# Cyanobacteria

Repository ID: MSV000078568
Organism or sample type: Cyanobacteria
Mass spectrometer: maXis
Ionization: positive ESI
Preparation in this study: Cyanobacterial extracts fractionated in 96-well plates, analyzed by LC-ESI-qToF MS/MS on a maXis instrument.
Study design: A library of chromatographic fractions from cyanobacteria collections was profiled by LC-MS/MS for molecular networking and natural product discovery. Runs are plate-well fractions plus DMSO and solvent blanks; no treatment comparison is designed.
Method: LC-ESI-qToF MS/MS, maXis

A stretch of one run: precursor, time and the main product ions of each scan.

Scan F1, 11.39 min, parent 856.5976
(198.964,1361) | (216.968,803) | (219.176,738) | (229.010,918) | (270.984,2361) | (287.145,738) | (301.211,2394) | (306.215,754) | (310.142,738) | (313.269,984) | (323.198,984) | (329.024,1295) | (357.246,820) | (461.352,803) | (494.566,901) | (519.329,738) | (547.478,1000) | (583.253,10000) | (584.259,1541) | (603.877,803) | (605.235,7461) | (612.736,820) | (613.652,1016) | (629.470,754) | (687.380,738) | (806.666,754) | (835.986,754) | (854.637,8198)

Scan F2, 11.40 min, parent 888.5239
(158.967,229) | (226.134,204) | (470.276,211) | (494.568,252) | (531.236,303) | (538.236,370) | (539.243,10000) | (540.246,1577) | (550.250,226) | (551.259,255) | (555.229,644) | (558.223,233) | (570.269,341) | (583.232,226) | (591.257,381) | (592.260,241) | (609.265,477) | (610.271,422) | (614.251,359) | (615.258,503) | (869.550,363) | (884.661,207) | (885.574,252) | (885.865,207)

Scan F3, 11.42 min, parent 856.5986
(135.078,631) | (136.056,792) | (189.009,577) | (234.100,631) | (244.017,712) | (270.985,1181) | (288.996,725) | (301.207,912) | (302.282,591) | (351.170,564) | (427.237,564) | (469.298,617) | (503.429,564) | (520.059,806) | (575.425,564) | (582.497,577) | (583.251,10000) | (584.252,1652) | (605.237,5166) | (606.233,1879) | (612.646,1100) | (742.773,591) | (743.505,617) | (822.734,698) | (852.582,631) | (853.547,886) | (854.544,591) | (854.641,3745)

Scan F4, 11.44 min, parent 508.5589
(143.155,5798) | (200.154,6704) | (226.958,4091) | (238.208,4205) | (242.283,5798) | (247.133,4205) | (284.300,5343) | (306.905,4774) | (318.011,4205) | (320.012,5000) | (321.041,4205) | (417.691,5000) | (422.185,4320) | (434.110,6023) | (438.512,6481) | (439.159,4205) | (443.310,4774) | (446.340,4431) | (453.804,5683) | (469.314,5229) | (492.430,4320) | (493.362,4205) | (502.412,4545) | (505.324,10000) | (505.714,5229) | (505.797,4660) | (506.567,5114) | (506.995,4431)

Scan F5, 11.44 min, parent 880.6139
(107.047,3306) | (214.969,3059) | (215.977,3141) | (226.954,4794) | (226.994,4713) | (244.998,3141) | (316.210,3472) | (390.810,3306) | (398.067,5291) | (438.502,3638) | (494.561,5538) | (526.844,3472) | (583.251,8100) | (591.505,3141) | (603.442,3389) | (621.333,3306) | (638.667,3141) | (639.659,5538) | (642.433,3141) | (666.760,3223) | (740.925,4381) | (747.503,5291) | (816.457,3141) | (839.488,3223) | (876.597,3472) | (877.457,10000) | (877.807,3389) | (878.445,5044)

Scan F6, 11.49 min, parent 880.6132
(109.108,1911) | (147.118,2318) | (195.074,2592) | (375.251,2046) | (430.919,1911) | (494.562,3547) | (523.597,1864) | (525.365,2092) | (539.240,2183) | (545.237,1864) | (574.501,1864) | (599.230,2956) | (602.504,2046) | (639.664,4594) | (747.501,8091) | (748.521,3137) | (755.547,2001) | (839.482,2455) | (855.001,1955) | (873.453,1955) | (875.684,3411) | (876.599,3000) | (877.454,10000) | (877.724,3956) | (878.188,1911) | (878.446,4455) | (878.604,2228) | (878.682,2274)

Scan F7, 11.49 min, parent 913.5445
(105.075,1955) | (271.223,2086) | (331.281,1826) | (365.097,1826) | (447.072,2217) | (494.564,3043) | (495.589,2435) | (555.223,4781) | (581.202,2608) | (582.218,2044) | (611.727,2086) | (631.234,1826) | (631.279,5043) | (632.253,3695) | (660.383,1913) | (666.370,1869) | (685.371,3217) | (751.531,2435) | (773.569,1913) | (776.499,1955) | (908.727,3174) | (909.671,10000) | (910.543,4042) | (910.655,6127) | (911.576,6127) | (911.629,2782) | (911.666,3390) | (911.795,3174)

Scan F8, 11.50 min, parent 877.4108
(460.225,219) | (522.258,298) | (533.252,1337) | (534.260,1893) | (535.263,1570) | (536.260,542) | (565.274,253) | (592.268,829) | (593.276,2876) | (594.278,4851) | (595.282,3223) | (596.286,900) | (597.282,210) | (872.576,2311) | (873.581,10000) | (874.586,3792) | (875.584,517)

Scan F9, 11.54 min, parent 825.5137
(149.126,3534) | (191.100,2932) | (201.081,3007) | (289.265,3308) | (291.138,2857) | (335.270,3159) | (343.157,3084) | (352.914,3385) | (363.294,5338) | (364.284,3007) | (494.570,3084) | (496.577,3084) | (503.452,2857) | (508.569,2706) | (519.291,10000) | (520.304,4811) | (547.330,6993) | (591.500,3308) | (623.279,2706) | (663.517,2932) | (670.527,3308) | (672.404,2706) | (681.408,2857) | (719.901,3084) | (761.521,5112) | (813.826,3909) | (822.821,3909) | (823.531,4061)

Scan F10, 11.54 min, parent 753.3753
(208.207,428) | (335.062,455) | (354.085,446) | (449.153,410) | (465.177,473) | (494.667,473) | (524.808,455) | (612.643,410) | (631.434,382) | (635.531,400) | (637.278,728) | (653.313,828) | (658.753,373) | (670.470,373) | (681.616,482) | (693.344,1475) | (694.341,655) | (695.348,446) | (709.383,8032) | (710.382,7017) | (710.466,410) | (711.382,10000) | (712.384,3784) | (713.382,846) | (714.402,455) | (749.521,655) | (751.401,582) | (751.510,528)

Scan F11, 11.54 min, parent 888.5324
(494.562,245) | (538.237,273) | (539.243,10000) | (540.245,1930) | (570.257,212) | (571.269,221) | (609.274,291) | (615.258,486) | (825.549,241)

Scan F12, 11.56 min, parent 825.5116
(325.220,2733) | (335.139,2671) | (371.226,2671) | (397.369,2360) | (405.323,2857) | (466.522,2297) | (519.293,7327) | (519.357,3044) | (521.318,2733) | (525.772,2422) | (547.322,6646) | (548.337,5157) | (551.781,2547) | (588.494,2608) | (609.643,2360) | (613.477,3230) | (620.445,2483) | (654.506,2360) | (671.436,2422) | (692.981,2483) | (756.429,2360) | (757.508,2919) | (761.525,10000) | (762.511,4285) | (780.521,2360) | (821.999,4907) | (822.528,3291) | (823.545,4038)

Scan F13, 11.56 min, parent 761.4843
(225.217,2472) | (243.081,4327) | (299.265,3203) | (341.303,2416) | (385.205,2304) | (469.285,6406) | (483.292,10000) | (484.298,2247) | (494.568,3932) | (497.332,2528) | (519.295,3034) | (520.292,3708) | (520.587,2247) | (522.607,5057) | (523.609,4438) | (533.300,2584) | (535.306,2247) | (592.290,2135) | (593.453,2810) | (599.402,3484) | (605.400,2304) | (612.900,2472) | (613.329,2697) | (620.343,2528) | (697.489,2697) | (719.460,2304) | (757.535,2304) | (758.469,2528)

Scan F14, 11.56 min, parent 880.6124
(136.052,2829) | (170.041,3421) | (214.972,2697) | (255.217,2763) | (353.098,2763) | (362.922,4539) | (468.924,2763) | (474.157,3355) | (520.310,3026) | (536.255,2895) | (546.218,3158) | (567.904,3158) | (583.253,2697) | (597.416,2961) | (617.258,2961) | (638.652,4013) | (639.679,5329) | (640.658,2566) | (659.500,3092) | (746.386,2763) | (747.498,10000) | (748.502,4539) | (817.534,2829) | (876.592,3816) | (876.934,2697) | (877.445,5526) | (878.461,6974) | (878.659,2632)

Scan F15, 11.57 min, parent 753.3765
(173.133,370) | (217.199,317) | (251.085,284) | (251.258,317) | (335.252,370) | (523.219,284) | (631.422,356) | (653.316,403) | (683.442,330) | (693.354,1360) | (694.349,489) | (695.357,667) | (696.355,409) | (709.382,10000) | (710.387,8081) | (711.263,508) | (711.382,8765) | (712.385,3843) | (712.452,455) | (712.511,310) | (712.946,310) | (713.388,872) | (714.386,290) | (749.515,337) | (750.393,522) | (750.505,581) | (750.862,356) | (751.503,620)

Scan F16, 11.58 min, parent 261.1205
(117.146,10000) | (190.935,8257) | (192.826,9777) | (219.135,8041) | (259.085,7392) | (259.283,7608)

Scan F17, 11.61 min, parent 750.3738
(469.280,570) | (470.279,324) | (519.294,251) | (520.293,229) | (693.349,357) | (709.381,10000) | (710.385,3662) | (711.381,5454) | (712.382,2386) | (713.385,815) | (746.836,492) | (747.504,3047) | (747.849,353) | (748.506,1807) | (748.854,209)

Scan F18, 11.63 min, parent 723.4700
(100.047,2120) | (111.123,1515) | (131.084,1515) | (203.053,2084) | (211.247,1666) | (245.087,1818) | (266.247,1553) | (270.253,1553) | (278.225,1969) | (285.243,2765) | (307.233,1629) | (312.266,1591) | (369.153,1855) | (417.097,1666) | (469.275,10000) | (470.277,5606) | (494.573,1515) | (495.290,6477) | (523.324,3636) | (685.432,2878) | (703.369,1666) | (709.626,1515) | (719.824,2197) | (720.586,1666) | (720.818,2726) | (721.070,1705) | (721.464,3333) | (721.535,2120)

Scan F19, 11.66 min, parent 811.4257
(127.036,3040) | (146.114,3716) | (161.137,3852) | (284.177,2839) | (306.294,2636) | (323.193,2703) | (389.279,2568) | (414.228,4731) | (471.285,2907) | (479.189,3108) | (481.287,2568) | (510.268,2568) | (539.304,3648) | (555.218,3379) | (556.213,4595) | (583.246,8990) | (584.257,3379) | (586.247,3515) | (662.477,2636) | (676.861,2907) | (687.736,3244) | (747.497,10000) | (753.782,3040) | (768.474,2839) | (808.573,2771) | (809.441,2636) | (809.489,2839) | (809.637,3515)

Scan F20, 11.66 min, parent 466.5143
(135.990,4209) | (182.047,4314) | (260.263,3682) | (323.125,4841) | (435.236,6209) | (463.310,10000) | (463.768,3787) | (464.299,3578)

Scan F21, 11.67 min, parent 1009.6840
(137.065,1864) | (137.107,2000) | (210.125,2137) | (245.009,2000) | (313.277,1864) | (320.245,2045) | (373.251,1682) | (477.362,1682) | (516.509,1818) | (522.560,1727) | (528.482,1908) | (557.391,2454) | (624.493,1908) | (637.471,1637) | (660.359,1954) | (671.446,2045) | (689.234,2409) | (707.508,5680) | (709.514,2409) | (781.527,1772) | (812.465,1727) | (838.313,1864) | (861.461,2500) | (863.507,1682) | (939.596,10000) | (940.602,4819) | (941.608,2500) | (956.720,1772)

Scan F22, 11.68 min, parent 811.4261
(146.110,2293) | (158.967,2391) | (195.148,2342) | (226.952,2879) | (239.129,2000) | (265.072,2488) | (329.021,1902) | (449.961,1853) | (461.222,2147) | (469.275,1853) | (536.274,1902) | (540.888,1805) | (555.225,6442) | (583.249,10000) | (584.260,4488) | (585.242,2195) | (586.252,2147) | (660.799,1853) | (694.538,1902) | (747.492,4488) | (748.504,3902) | (769.502,1853) | (807.748,1853) | (808.149,1902) | (808.285,2977) | (808.539,4342) | (809.420,1853) | (809.575,2098)

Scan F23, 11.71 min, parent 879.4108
(128.066,1401) | (227.060,1348) | (232.939,1375) | (375.247,1482) | (397.178,1240) | (417.276,1428) | (432.172,1348) | (492.244,1267) | (534.258,2048) | (535.261,2964) | (536.259,3801) | (537.265,1887) | (564.242,2048) | (565.382,1294) | (583.250,2668) | (593.269,1510) | (594.280,3423) | (595.275,8086) | (596.288,6362) | (597.286,2910) | (599.216,1267) | (638.658,2156) | (811.460,8789) | (812.463,3423) | (874.589,3503) | (875.586,10000) | (876.596,1941) | (877.439,1510)

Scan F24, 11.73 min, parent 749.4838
(243.085,419) | (285.245,566) | (469.278,4060) | (470.279,1304) | (471.288,419) | (494.554,479) | (495.292,426) | (495.575,466) | (508.578,499) | (519.282,446) | (521.310,2130) | (522.314,486) | (610.921,373) | (619.415,486) | (632.390,466) | (693.345,938) | (695.341,592) | (709.382,10000) | (709.465,439) | (710.387,5651) | (711.383,5523) | (712.382,1451) | (713.384,705) | (745.826,532) | (746.413,526) | (746.850,1051) | (747.500,4500) | (747.846,526)

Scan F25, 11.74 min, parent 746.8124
(145.050,566) | (185.043,1355) | (193.197,391) | (211.205,755) | (243.086,512) | (263.234,411) | (285.242,1868) | (286.247,971) | (337.275,1389) | (339.298,384) | (447.288,809) | (469.278,10000) | (470.284,2273) | (474.954,371) | (495.289,796) | (508.574,465) | (519.294,526) | (521.308,3203) | (522.312,1646) | (547.471,540) | (687.568,384) | (693.347,742) | (709.382,8340) | (710.384,2386) | (711.381,1450) | (730.599,405) | (742.707,425) | (744.824,735)

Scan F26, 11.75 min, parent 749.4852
(127.039,487) | (185.042,719) | (211.206,1202) | (243.085,567) | (285.243,1726) | (286.245,525) | (337.273,917) | (469.276,10000) | (470.281,2373) | (471.280,837) | (521.307,4566) | (522.314,1214) | (709.380,7040) | (710.382,2571) | (711.377,2971) | (712.384,806) | (746.844,883) | (747.500,3884) | (747.855,532)

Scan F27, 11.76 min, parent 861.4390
(235.124,1258) | (267.817,1226) | (291.229,1420) | (323.181,1291) | (331.023,1452) | (348.036,1452) | (490.395,1484) | (529.266,1452) | (545.421,1420) | (547.514,1323) | (552.447,1258) | (561.272,1194) | (573.454,1645) | (575.510,1194) | (583.252,10000) | (584.252,3322) | (585.363,1452) | (605.233,4806) | (606.244,4356) | (607.222,1420) | (613.656,1775) | (627.308,1387) | (778.883,1581) | (795.539,1291) | (799.539,1452) | (824.075,1420) | (857.641,2934) | (859.528,1870)

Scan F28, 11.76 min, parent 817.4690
(211.204,237) | (259.078,200) | (263.235,213) | (281.057,241) | (285.242,384) | (314.284,225) | (447.292,315) | (469.274,1038) | (470.281,290) | (509.270,249) | (521.305,809) | (522.302,290) | (523.311,274) | (557.218,208) | (561.300,229) | (747.499,278) | (748.491,294) | (749.516,10000) | (750.518,4114) | (750.633,217) | (751.521,1643) | (752.513,335) | (771.498,213) | (772.493,208) | (813.463,687) | (814.561,298) | (815.471,270) | (815.514,437)

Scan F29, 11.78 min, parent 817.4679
(259.077,517) | (299.070,340) | (447.294,261) | (461.338,251) | (469.278,1937) | (470.278,503) | (521.307,1416) | (522.314,428) | (522.597,293) | (539.273,279) | (563.289,251) | (748.491,284) | (749.515,10000) | (750.520,6538) | (751.519,1313) | (752.528,545) | (758.891,261) | (769.489,256) | (771.495,1132) | (772.500,284) | (774.506,270) | (813.458,825) | (814.460,307) | (814.563,349) | (814.744,266) | (815.500,591) | (815.573,261) | (815.711,303)

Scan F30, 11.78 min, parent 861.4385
(179.064,1321) | (271.999,1415) | (294.933,1100) | (323.192,1226) | (324.201,1258) | (328.944,1226) | (330.024,1132) | (367.335,1132) | (481.311,1164) | (523.596,1258) | (531.402,1321) | (545.379,1132) | (583.253,10000) | (584.257,3615) | (605.238,2672) | (606.238,2610) | (856.641,1195) | (857.638,4182) | (857.682,2420) | (858.591,1415) | (858.646,3301) | (859.456,1541) | (859.537,943) | (859.653,2390) | (859.751,1164)

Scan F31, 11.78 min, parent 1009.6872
(137.105,6772) | (163.108,5541) | (201.163,6465) | (312.301,7232) | (349.214,6307) | (361.239,5388) | (484.346,6465) | (508.357,6465) | (521.321,6772) | (522.594,6154) | (530.508,6001) | (539.248,5541) | (572.444,5541) | (659.354,6925) | (696.382,7232) | (696.492,7078) | (707.504,8616) | (709.525,7078) | (713.948,5694) | (753.501,10000) | (754.468,5694) | (754.588,5694) | (765.457,6154) | (811.470,7696) | (844.568,5848) | (873.627,6925) | (939.627,6001) | (965.448,5541)

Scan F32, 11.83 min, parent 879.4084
(145.066,811) | (163.836,872) | (190.989,734) | (327.160,734) | (346.046,718) | (391.293,718) | (523.486,734) | (534.262,1467) | (535.260,1774) | (536.270,1896) | (537.267,1254) | (555.231,2432) | (583.251,2294) | (584.263,1193) | (594.274,1315) | (595.283,3931) | (596.281,4663) | (597.291,1605) | (625.217,750) | (638.658,1315) | (748.500,856) | (811.457,10000) | (812.465,2981) | (813.465,1666) | (874.583,2600) | (875.590,5566) | (875.691,1009) | (876.584,1575)

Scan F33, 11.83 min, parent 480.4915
(228.234,4248) | (241.839,3894) | (256.260,10000) | (441.295,3452) | (477.333,4070)

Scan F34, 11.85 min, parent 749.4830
(109.103,1135) | (211.201,1820) | (217.107,1478) | (226.107,1187) | (261.228,1135) | (263.252,1055) | (285.238,1820) | (286.249,1346) | (315.057,1320) | (351.224,1108) | (386.091,1716) | (469.276,5278) | (470.288,2085) | (471.274,1267) | (494.569,1662) | (498.312,1161) | (519.299,2480) | (522.577,1214) | (588.463,1531) | (592.137,1320) | (709.380,10000) | (710.374,3324) | (710.708,1161) | (711.380,3062) | (712.376,1451) | (746.850,4036) | (747.500,4221) | (747.849,4433)

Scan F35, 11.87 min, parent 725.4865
(225.111,3287) | (286.238,3001) | (326.246,2930) | (371.249,2644) | (385.176,3358) | (395.242,2571) | (401.292,2571) | (407.266,2500) | (425.281,2857) | (466.538,2644) | (469.267,3001) | (492.924,4574) | (497.300,2930) | (522.602,2571) | (523.352,2930) | (537.456,2571) | (578.550,2571) | (586.818,2930) | (605.495,2786) | (610.742,2857) | (641.338,2500) | (656.663,2571) | (685.425,10000) | (686.437,5142) | (688.479,3358) | (722.510,3786) | (723.487,2930) | (723.529,2644)

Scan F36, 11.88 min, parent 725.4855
(109.101,5540) | (247.095,5540) | (252.881,4819) | (257.089,5301) | (340.328,5058) | (396.230,4337) | (425.278,4819) | (429.737,5301) | (437.291,4215) | (466.800,4337) | (469.267,4337) | (495.569,4337) | (629.723,5301) | (657.133,4215) | (657.373,10000) | (680.020,4939) | (685.427,6025) | (686.434,9037) | (687.451,4337) | (689.488,4457) | (699.157,5301) | (721.487,5301) | (721.537,7227) | (722.471,4699) | (722.563,8552) | (723.495,5301) | (723.560,8190)

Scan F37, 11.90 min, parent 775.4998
(142.831,807) | (189.160,703) | (211.202,628) | (212.204,703) | (226.958,747) | (243.081,1226) | (285.245,733) | (289.257,897) | (329.246,897) | (363.282,628) | (447.300,1211) | (463.260,747) | (469.277,10000) | (470.275,3214) | (471.281,1106) | (495.579,658) | (496.235,763) | (522.591,867) | (522.626,688) | (523.599,658) | (547.326,2585) | (548.328,822) | (648.082,643) | (704.489,882) | (772.491,972) | (772.865,777) | (773.614,718) | (773.673,688)

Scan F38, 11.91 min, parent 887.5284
(515.237,319) | (527.216,419) | (531.242,263) | (538.232,411) | (539.240,10000) | (541.221,450) | (542.229,359) | (547.236,223) | (549.242,303) | (555.233,395) | (570.255,423) | (575.246,219) | (583.232,263) | (591.261,510) | (592.256,247) | (607.254,247) | (608.263,331) | (609.270,403) | (610.264,498) | (611.277,235) | (615.267,423) | (883.647,630) | (884.650,271) | (885.543,251) | (885.650,211)

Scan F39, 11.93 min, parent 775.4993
(133.104,1325) | (145.051,1163) | (185.039,1628) | (229.214,1093) | (243.081,1070) | (289.268,1116) | (313.238,1861) | (313.274,1279) | (363.291,1349) | (377.089,1116) | (423.217,1093) | (469.280,8815) | (470.279,3675) | (472.283,1395) | (497.310,10000) | (497.363,1255) | (497.403,1093) | (498.311,1814) | (519.296,3023) | (547.323,4881) | (548.327,1209) | (558.726,1116) | (647.605,1070) | (672.617,1232) | (768.859,1116) | (772.488,1581) | (773.425,1372) | (773.521,2022)

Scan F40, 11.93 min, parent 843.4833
(73.960,905) | (193.158,991) | (203.062,970) | (239.229,1056) | (249.011,1013) | (283.287,1099) | (285.250,948) | (313.263,884) | (314.285,970) | (381.216,927) | (469.277,1531) | (497.307,3469) | (548.320,884) | (584.831,905) | (615.500,1250) | (642.404,884) | (673.608,991) | (729.519,1035) | (775.536,10000) | (776.536,7954) | (777.536,4375) | (798.527,1337) | (811.460,1207) | (839.493,1164) | (840.499,1013) | (840.612,970) | (841.496,1487) | (841.530,2607)

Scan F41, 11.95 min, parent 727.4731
(233.231,3468) | (444.161,3307) | (484.307,3145) | (676.497,3066) | (685.439,4195) | (723.484,3066) | (724.514,5809) | (725.380,3227) | (725.520,10000) | (725.602,3952) | (725.749,4034)

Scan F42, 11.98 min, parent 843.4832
(112.124,242) | (152.152,207) | (203.053,217) | (259.075,237) | (301.207,409) | (314.275,414) | (323.198,429) | (497.306,1519) | (498.309,636) | (519.290,1030) | (520.300,237) | (521.316,237) | (559.297,374) | (590.372,242) | (613.471,227) | (707.486,212) | (741.190,207) | (775.531,10000) | (775.728,374) | (776.532,5132) | (777.539,2247) | (778.545,498) | (779.565,232) | (785.736,237) | (797.508,660) | (798.613,251) | (840.634,227) | (841.618,212)

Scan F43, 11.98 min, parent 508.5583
(79.869,10000) | (243.107,9792) | (252.271,9181) | (257.727,8570) | (447.770,8570) | (505.279,7345) | (505.821,7547) | (506.519,7141)

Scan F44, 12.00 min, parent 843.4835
(497.313,817) | (498.311,370) | (519.291,366) | (520.294,286) | (775.531,10000) | (776.536,3999) | (777.536,1290) | (778.539,227) | (797.512,745) | (798.510,372)

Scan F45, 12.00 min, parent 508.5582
(242.291,8261) | (254.288,10000) | (270.317,8043) | (271.324,9783) | (325.216,8261)

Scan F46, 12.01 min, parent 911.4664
(135.043,407) | (200.971,345) | (216.972,313) | (495.581,368) | (497.306,1175) | (498.322,987) | (512.246,313) | (519.284,940) | (520.294,454) | (553.229,517) | (578.503,439) | (587.264,493) | (601.238,321) | (610.644,321) | (632.247,525) | (775.533,10000) | (776.254,313) | (776.534,2969) | (777.537,1566) | (778.543,525) | (833.564,360) | (852.772,321) | (906.630,329) | (907.671,752) | (908.663,1018) | (909.538,971) | (909.658,971) | (909.827,446)

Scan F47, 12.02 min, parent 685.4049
(185.147,2099) | (226.955,1609) | (289.152,1539) | (290.745,1644) | (297.293,1329) | (359.185,1819) | (363.141,1364) | (415.676,1400) | (439.784,1888) | (494.552,1295) | (496.273,1749) | (498.281,1993) | (510.181,1434) | (603.031,1329) | (609.175,1504) | (621.382,1959) | (632.349,1295) | (650.920,1679) | (652.408,2833) | (665.440,1259) | (669.970,1749) | (680.707,1819) | (681.356,1295) | (681.465,1574) | (682.406,1959) | (682.720,10000) | (683.432,7344) | (683.724,2938)

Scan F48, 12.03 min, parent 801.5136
(135.120,2500) | (136.114,2216) | (171.070,2444) | (216.978,2273) | (224.139,2160) | (231.205,2216) | (238.266,2786) | (243.090,3069) | (291.155,2500) | (449.258,2273) | (469.281,2273) | (494.580,2615) | (496.293,2387) | (519.294,5284) | (522.290,2273) | (523.317,10000) | (524.327,3353) | (544.595,2786) | (547.306,3524) | (559.468,2216) | (591.548,3013) | (725.486,2786) | (755.552,2500) | (797.501,2216) | (797.766,3125) | (799.483,3240) | (799.614,3013) | (799.741,3069)

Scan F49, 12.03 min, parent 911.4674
(144.101,510) | (221.223,679) | (265.148,532) | (281.254,657) | (375.262,646) | (378.271,487) | (434.396,487) | (497.311,1076) | (498.316,850) | (563.292,532) | (582.220,532) | (613.239,521) | (631.240,1110) | (637.404,510) | (642.418,532) | (702.873,510) | (775.531,10000) | (776.530,6714) | (777.540,1416) | (778.546,1053) | (779.541,498) | (798.564,521) | (863.394,600) | (907.672,612) | (908.668,1008) | (909.547,3433) | (909.652,2039) | (909.812,566)

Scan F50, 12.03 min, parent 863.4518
(158.965,1333) | (190.946,1120) | (230.996,1466) | (253.879,1147) | (270.976,1840) | (288.996,1253) | (289.192,1253) | (301.213,1147) | (329.028,1253) | (333.203,1120) | (419.666,1200) | (520.265,1093) | (522.590,1093) | (533.249,1867) | (539.244,1173) | (583.254,4027) | (584.256,1173) | (593.272,1493) | (605.221,2267) | (607.249,2319) | (607.344,1253) | (663.521,1120) | (685.435,1173) | (776.541,1920) | (859.843,1173) | (860.533,2267) | (860.601,1760) | (861.479,10000)

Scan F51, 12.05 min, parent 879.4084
(185.011,731) | (198.965,685) | (200.951,700) | (215.971,792) | (217.102,2649) | (220.170,746) | (290.979,792) | (401.305,761) | (472.489,776) | (533.350,761) | (535.258,1111) | (539.240,776) | (555.207,1705) | (583.251,4324) | (594.277,792) | (595.286,1583) | (596.281,2283) | (597.292,1644) | (642.493,700) | (779.874,1005) | (811.460,10000) | (812.466,4368) | (813.463,1873) | (845.096,715) | (874.579,1644) | (875.591,2450) | (876.492,853) | (876.606,853)
